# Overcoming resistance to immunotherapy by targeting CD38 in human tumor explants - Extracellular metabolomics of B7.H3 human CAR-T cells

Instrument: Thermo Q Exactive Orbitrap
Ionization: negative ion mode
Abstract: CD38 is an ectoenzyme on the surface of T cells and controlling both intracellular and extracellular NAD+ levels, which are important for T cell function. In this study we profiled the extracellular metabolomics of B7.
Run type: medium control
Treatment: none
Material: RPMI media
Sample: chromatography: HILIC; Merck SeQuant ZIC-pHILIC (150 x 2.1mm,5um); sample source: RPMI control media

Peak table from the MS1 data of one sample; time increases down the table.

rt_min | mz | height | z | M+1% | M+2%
2.16 | 269.139 | 3.3e5 | - | - | -
2.18 | 349.086 | 1.8e6 | 1 | 23 | -
2.18 | 301.120 | 1.6e6 | - | - | -
2.18 | 487.121 | 1.2e6 | 1 | 12 | -
2.18 | 195.113 | 9.5e5 | - | - | -
2.18 | 190.051 | 5.8e5 | - | - | -
2.18 | 155.086 | 5.5e5 | - | - | -
2.18 | 221.154 | 5.3e5 | - | - | -
2.18 | 159.102 | 5.3e5 | - | - | -
2.18 | 285.125 | 5.2e5 | - | - | -
2.18 | 127.076 | 5.1e5 | - | - | -
2.18 | 232.624 | 4.4e5 | - | - | -
2.18 | 461.141 | 4.2e5 | - | - | -
2.18 | 283.191 | 4.0e5 | - | - | -
2.18 | 173.118 | 3.7e5 | - | - | -
2.18 | 264.984 | 3.6e5 | - | - | -
2.18 | 537.099 | 3.5e5 | - | - | -
2.18 | 145.087 | 3.5e5 | - | - | -
2.18 | 200.986 | 3.3e5 | - | - | -
2.18 | 111.045 | 3.3e5 | - | - | -
2.18 | 291.134 | 3.0e5 | - | - | -
2.18 | 418.041 | 3.0e5 | - | - | -
2.18 | 480.144 | 2.9e5 | - | - | -
2.18 | 196.097 | 2.4e5 | - | - | -
2.20 | 504.147 | 2.4e6 | 1 | 17 | -
2.20 | 464.301 | 2.2e6 | 1 | 29 | -
2.20 | 248.092 | 1.8e6 | - | - | -
2.20 | 297.134 | 1.7e6 | 1 | 14 | -
2.20 | 323.107 | 1.6e6 | - | - | -
2.20 | 245.129 | 1.6e6 | 1 | 12 | -
2.20 | 538.131 | 1.6e6 | - | - | -
2.20 | 152.108 | 1.2e6 | - | - | -
2.20 | 174.056 | 1.2e6 | - | - | -
2.20 | 147.056 | 9.2e5 | - | - | -
2.20 | 255.630 | 8.7e5 | - | - | -
2.20 | 464.185 | 8.3e5 | - | - | -
2.20 | 231.589 | 8.2e5 | - | - | -
2.20 | 372.099 | 6.2e5 | - | - | -
2.20 | 386.208 | 5.4e5 | - | - | -
2.20 | 203.558 | 5.2e5 | - | - | -
2.20 | 236.038 | 5.1e5 | - | - | -
2.20 | 381.210 | 5.0e5 | - | - | -
2.20 | 684.219 | 4.9e5 | - | - | -
2.20 | 157.087 | 4.8e5 | - | - | -
2.20 | 273.170 | 4.6e5 | - | - | -
2.20 | 462.286 | 4.6e5 | - | - | -
2.20 | 247.108 | 4.3e5 | - | - | -
2.20 | 261.106 | 4.2e5 | - | - | -
2.20 | 237.088 | 4.2e5 | - | - | -
2.20 | 154.087 | 4.1e5 | - | - | -
2.20 | 512.268 | 3.7e5 | - | - | -
2.20 | 170.118 | 3.6e5 | - | - | -
2.20 | 548.146 | 3.5e5 | - | - | -
2.20 | 503.115 | 3.3e5 | - | - | -
2.20 | 233.038 | 3.2e5 | - | - | -
2.20 | 238.127 | 3.1e5 | - | - | -
2.20 | 79.957 | 2.9e5 | - | - | -
2.20 | 274.083 | 2.8e5 | - | - | -
2.20 | 163.076 | 2.7e5 | - | - | -
2.20 | 275.086 | 2.6e5 | - | - | -
2.20 | 229.098 | 2.4e5 | - | - | -
2.20 | 178.050 | 2.4e5 | - | - | -
2.22 | 149.060 | 6.7e5 | - | - | -
2.22 | 213.124 | 6.2e5 | - | - | -
2.22 | 135.049 | 4.8e5 | - | - | -
2.22 | 477.117 | 4.1e5 | - | - | -
2.22 | 185.027 | 3.7e5 | - | - | -
2.22 | 415.067 | 3.5e5 | - | - | -
2.22 | 230.639 | 3.4e5 | - | - | -
2.22 | 257.175 | 3.0e5 | - | - | -
2.22 | 175.025 | 2.6e5 | - | - | -
2.24 | 207.012 | 4.7e5 | - | - | -
2.24 | 151.984 | 3.6e5 | - | - | -
2.24 | 474.077 | 2.5e5 | - | - | -
2.26 | 267.098 | 3.6e5 | - | - | -
2.28 | 391.081 | 1.5e6 | 1 | 20 | -
2.28 | 138.056 | 6.0e5 | - | - | -
2.28 | 154.022 | 5.3e5 | - | - | -
2.28 | 155.027 | 4.9e5 | - | - | -
2.28 | 153.029 | 3.8e5 | - | - | -
2.30 | 106.041 | 2.0e6 | - | - | -
2.30 | 122.036 | 1.4e6 | - | - | -
2.30 | 145.052 | 1.3e6 | - | - | -
2.30 | 148.051 | 1.2e6 | - | - | -
2.30 | 134.036 | 8.8e5 | - | - | -
2.30 | 131.036 | 7.4e5 | - | - | -
2.30 | 125.035 | 6.1e5 | - | - | -
2.30 | 162.067 | 4.7e5 | - | - | -
2.30 | 124.051 | 4.6e5 | - | - | -
2.30 | 110.036 | 4.4e5 | - | - | -
2.30 | 97.040 | 3.8e5 | - | - | -
2.30 | 82.041 | 3.4e5 | - | - | -
2.30 | 96.960 | 3.4e5 | - | - | -
2.30 | 199.024 | 3.0e5 | - | - | -
2.30 | 141.067 | 2.7e5 | - | - | -
2.30 | 111.056 | 2.4e5 | - | - | -
2.32 | 107.061 | 2.7e6 | - | - | -
2.32 | 226.017 | 1.6e6 | 1 | 14 | -
2.32 | 144.045 | 9.4e5 | - | - | -
2.32 | 407.076 | 5.2e5 | - | - | -
